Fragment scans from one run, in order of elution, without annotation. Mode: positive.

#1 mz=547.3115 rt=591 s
peaks = [(87.0430,45),(97.1010,38),(159.9710,58),(177.1185,51),(184.1530,43),(184.1677,45),(215.1718,36),(216.9200,45),(236.0760,43),(253.8566,40),(262.8560,40),(298.3487,47),(308.7364,52),(309.1991,36),(310.9911,51),(311.2364,45),(359.2176,33),(413.1040,60),(432.8761,43),(479.2618,56),(479.3287,999),(480.2788,34),(480.3293,396),(481.0926,60),(481.1726,85),(504.9013,34),(510.8955,36),(516.7881,36),(524.9716,52),(544.4938,81),(545.3650,168),(545.4069,155),(545.5149,36),(545.5436,38),(545.5950,49),(547.3123,340)]

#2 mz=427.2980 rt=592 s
peaks = [(90.9761,330),(147.1187,91),(165.0856,70),(186.8883,45),(191.9155,65),(205.1094,48),(229.2031,81),(260.9479,40),(292.9771,113),(363.0059,70),(379.9396,63),(389.0103,78),(408.3454,55),(411.3139,48),(425.2909,121),(427.3009,999)]

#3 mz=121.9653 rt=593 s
peaks = [(80.0498,29),(121.9646,999)]

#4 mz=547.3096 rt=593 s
peaks = [(90.9771,28),(124.9346,42),(145.0228,52),(152.0096,40),(156.9491,28),(210.9397,73),(226.9533,44),(240.9631,38),(258.9764,42),(268.0938,58),(298.3479,71),(311.1273,40),(331.7265,49),(333.0357,37),(351.2518,42),(364.0768,28),(383.0015,38),(417.1059,42),(454.9654,35),(479.2707,85),(479.3260,999),(479.6970,44),(480.3339,124),(486.7796,37),(487.3304,40),(497.3069,31),(509.3605,49),(527.5275,35),(531.5139,31),(542.4720,33),(544.3947,65),(544.5153,33),(545.3135,54),(545.3854,136),(547.3063,227)]

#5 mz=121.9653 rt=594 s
peaks = [(81.4719,35),(121.9657,999)]

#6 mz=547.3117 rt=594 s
peaks = [(124.9370,60),(152.0036,46),(165.0895,42),(213.1088,64),(226.9444,48),(243.9425,64),(264.2808,90),(285.1995,46),(305.1367,38),(307.1001,34),(311.0141,48),(311.1409,76),(318.9738,38),(430.8371,50),(432.8712,32),(479.3234,999),(479.6830,50),(480.3308,313),(481.8594,54),(482.3241,56),(497.3518,34),(528.2711,54),(528.5338,42),(545.1117,42),(545.2870,38),(545.3791,74),(545.4281,54),(545.5432,34)]

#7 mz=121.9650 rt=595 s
peaks = [(80.9447,52),(83.0598,60),(121.9663,999)]

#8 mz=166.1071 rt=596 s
peaks = [(80.9460,42),(83.0587,160),(123.0929,45),(124.0856,999),(125.0702,187),(126.0881,36),(148.0894,104),(149.0804,45),(149.1066,34),(150.0646,30)]

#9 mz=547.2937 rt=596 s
peaks = [(90.9749,35),(99.0241,40),(111.0510,30),(112.0482,40),(115.0607,48),(128.9553,54),(172.0441,25),(175.0311,30),(208.9603,45),(216.1161,59),(222.9743,52),(226.9510,32),(229.1443,62),(266.1951,25),(311.1328,37),(311.2860,38),(312.0966,29),(336.2722,46),(358.1641,51),(378.9430,35),(380.9951,48),(446.4281,32),(479.3220,999),(480.3256,170),(481.3286,56),(484.8086,37),(497.3282,49),(504.8647,29),(544.4022,51),(544.4314,60),(544.5060,56),(545.3232,32),(545.3661,129),(545.4122,49),(547.3013,199)]

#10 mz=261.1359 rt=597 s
peaks = [(90.9745,999),(119.0863,624),(150.1113,531),(183.0867,718),(199.0932,812),(203.1317,655),(220.1223,687),(233.0889,718)]

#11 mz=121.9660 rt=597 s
peaks = [(103.0556,36),(121.9654,999)]

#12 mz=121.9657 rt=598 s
peaks = [(106.0716,34),(107.0573,40),(121.9656,999)]

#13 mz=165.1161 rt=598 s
peaks = [(95.0598,64),(121.0745,50),(124.0876,999),(148.0872,243),(165.1133,605)]

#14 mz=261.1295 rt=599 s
peaks = [(90.9715,92),(119.0860,69),(135.0015,63),(146.0921,74),(158.9629,40),(242.1055,83),(261.1309,999)]

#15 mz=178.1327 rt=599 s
peaks = [(119.0481,999),(120.0492,300),(122.0961,275),(138.0688,387)]

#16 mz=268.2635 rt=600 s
peaks = [(85.0996,999),(90.9760,391),(109.1052,362),(139.1463,362),(154.0853,463),(195.1212,376),(205.1183,507),(209.2253,232),(227.1351,362),(227.2466,319),(245.0329,246)]

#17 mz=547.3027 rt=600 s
peaks = [(90.9741,43),(99.0787,54),(107.9703,82),(166.0947,69),(211.0401,67),(216.1683,47),(217.0470,58),(226.9281,56),(243.1175,88),(264.2650,50),(273.9315,56),(276.9496,47),(280.2659,47),(294.0598,45),(295.1474,43),(296.9913,43),(297.9524,52),(298.3420,69),(388.2424,54),(411.2000,65),(423.2008,50),(479.3229,999),(480.2760,50),(480.3299,291),(480.7711,50),(481.3213,56),(494.0136,47),(544.3987,39),(545.3654,371),(547.3105,196)]

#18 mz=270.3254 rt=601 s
peaks = [(80.9488,822),(101.0700,793),(124.0890,734),(125.1062,793),(127.1456,999),(132.9855,646),(149.0994,940),(158.0290,734),(172.0874,646),(189.1137,764),(203.1176,617),(211.0444,764),(230.1433,911),(230.2375,822),(254.2483,764),(268.2572,529)]

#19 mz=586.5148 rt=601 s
peaks = [(81.0318,256),(87.0441,256),(151.0111,176),(152.0012,152),(153.1264,224),(154.0234,240),(158.9630,160),(216.9214,471),(233.0271,152),(247.2123,208),(255.2381,296),(276.0157,192),(282.9382,152),(286.8090,160),(291.2247,192),(299.1506,160),(316.1989,176),(352.8004,224),(388.1130,200),(396.9919,168),(421.8795,208),(437.0063,192),(437.0410,152),(462.9908,208),(463.2338,184),(480.3251,200),(528.4146,264),(541.4854,216),(565.3578,224),(582.8675,224),(583.3803,559),(583.8900,480),(584.2701,200),(584.5132,152),(584.9006,176),(586.5190,999)]

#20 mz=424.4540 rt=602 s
peaks = [(84.0785,92),(90.9778,182),(144.9799,95),(171.1326,60),(218.1344,72),(218.9278,54),(218.9974,89),(223.1202,63),(258.0087,72),(285.9529,57),(286.9930,57),(288.6882,78),(288.9490,158),(298.0965,63),(310.8391,75),(311.1277,51),(311.1540,104),(358.2855,48),(362.2298,83),(365.1808,81),(377.3331,75),(379.2616,54),(379.9813,63),(406.9937,110),(422.2355,134),(422.9510,81),(424.4535,999)]

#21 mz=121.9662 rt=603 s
peaks = [(105.0689,34),(110.9428,21),(121.9655,999)]

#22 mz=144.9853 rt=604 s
peaks = [(121.9657,999),(123.9673,28),(131.9614,194),(144.9814,256)]

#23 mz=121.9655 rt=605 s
peaks = [(83.0627,24),(121.9649,999)]

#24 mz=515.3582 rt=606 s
peaks = [(80.9432,418),(84.0428,418),(90.9734,618),(98.9801,545),(132.9872,327),(150.9697,545),(158.9636,345),(186.0642,999),(189.0512,490),(216.9253,672),(231.0725,400),(233.0723,400),(234.0020,345),(250.1163,527),(265.2609,309),(274.2854,309),(283.2756,382),(284.0206,327),(315.0906,363),(318.7809,509),(349.1766,345),(363.9352,472),(380.9602,436),(411.2645,382),(423.1589,327),(460.0777,327),(467.3503,509),(468.9725,618),(472.0681,636),(472.3549,563),(495.3419,382),(497.2979,363),(512.4771,472),(512.5005,563),(513.2202,454),(513.2914,363)]

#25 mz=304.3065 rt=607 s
peaks = [(91.0532,268),(92.0565,280),(155.9590,280),(168.0359,999),(170.0258,195),(209.9651,305),(212.2082,305),(212.2369,950),(213.2457,292),(244.0493,390),(258.0014,329),(276.2179,195),(302.3177,231)]

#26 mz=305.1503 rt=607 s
peaks = [(80.9475,443),(91.0527,422),(105.0704,319),(117.0086,247),(168.0309,309),(169.0300,309),(170.0319,268),(171.9926,226),(172.9882,196),(190.0171,710),(191.0139,319),(195.9962,237),(212.2371,999),(214.2429,299),(222.0300,216),(234.9673,185),(246.0983,268),(259.0555,268),(270.9483,340),(303.1242,433),(303.3062,360)]

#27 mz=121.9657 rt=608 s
peaks = [(105.0679,20),(106.0491,21),(121.9656,999)]

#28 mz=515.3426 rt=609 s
peaks = [(162.0500,713),(162.9908,799),(168.0333,542),(169.0737,542),(184.8868,771),(212.9780,542),(218.9205,713),(226.9511,656),(239.1010,628),(248.0434,571),(263.2555,656),(285.8161,656),(337.8049,571),(383.0049,628),(383.2673,713),(444.1653,628),(448.9698,628),(479.3304,713),(482.9637,457),(492.1385,999),(512.4729,685),(512.5125,485),(513.3718,685)]

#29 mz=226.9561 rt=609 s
peaks = [(84.0873,32),(90.9761,999),(91.9783,53),(96.0492,30),(111.1158,32),(112.1200,27),(158.9641,338),(160.1012,39),(161.0138,30),(168.0300,44),(225.1247,50)]

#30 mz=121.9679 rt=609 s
peaks = [(91.1014,65),(121.9653,999)]

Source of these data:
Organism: Homo sapiens
MS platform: maXis impact HD
Material: stool (fecal swab)
Method: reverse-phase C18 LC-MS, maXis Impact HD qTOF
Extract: 90% ethanol-water
Title: American Gut Phase 1 - Metabolomics
